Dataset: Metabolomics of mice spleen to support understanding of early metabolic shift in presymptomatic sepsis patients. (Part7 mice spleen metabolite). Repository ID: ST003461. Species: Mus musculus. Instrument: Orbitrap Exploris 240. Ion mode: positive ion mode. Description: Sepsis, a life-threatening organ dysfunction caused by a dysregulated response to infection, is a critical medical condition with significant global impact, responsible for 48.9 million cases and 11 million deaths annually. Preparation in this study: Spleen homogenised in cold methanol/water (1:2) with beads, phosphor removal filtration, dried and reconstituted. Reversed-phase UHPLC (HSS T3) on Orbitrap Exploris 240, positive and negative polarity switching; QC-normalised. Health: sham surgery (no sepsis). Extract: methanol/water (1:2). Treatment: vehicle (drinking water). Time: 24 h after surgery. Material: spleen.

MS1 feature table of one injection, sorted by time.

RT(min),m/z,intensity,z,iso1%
6.65,783.589,9.0e5,-,-
6.65,336.138,8.1e5,-,-
6.65,879.674,8.1e5,-,-
6.65,879.174,8.1e5,3,105
6.65,887.674,8.0e5,2,55
6.65,794.026,7.7e5,-,-
6.65,392.218,7.3e5,-,-
6.65,887.507,7.0e5,3,82
6.65,698.849,6.7e5,2,76
6.65,668.874,6.1e5,-,-
6.65,831.815,5.7e5,-,-
6.65,659.883,5.7e5,-,-
6.65,73.816,5.6e5,-,-
6.65,754.438,5.6e5,-,-
6.65,521.782,5.5e5,-,-
6.65,899.517,5.4e5,3,103
6.65,701.279,5.0e5,2,87
6.65,659.757,4.9e5,-,-
6.65,689.787,4.8e5,-,-
6.65,899.350,4.8e5,3,165
6.65,793.596,4.7e5,-,-
6.65,694.648,4.6e5,-,-
6.65,761.008,4.5e5,-,-
6.65,660.009,4.4e5,-,-
6.65,683.371,4.2e5,-,-
6.65,761.295,4.2e5,-,-
6.65,334.222,4.0e5,-,-
6.65,713.274,3.9e5,-,-
6.65,350.206,3.9e5,-,-
6.65,831.650,3.4e5,-,-
6.65,851.993,3.4e5,-,-
6.66,225.121,2.5e6,-,-
6.66,430.302,2.5e6,-,-
6.66,631.844,1.7e6,2,45
6.66,631.594,1.3e6,2,101
6.66,382.245,1.2e6,-,-
6.66,841.789,1.0e6,3,140
6.66,277.118,9.9e5,-,-
6.66,753.721,9.2e5,-,-
6.66,754.294,9.0e5,-,-
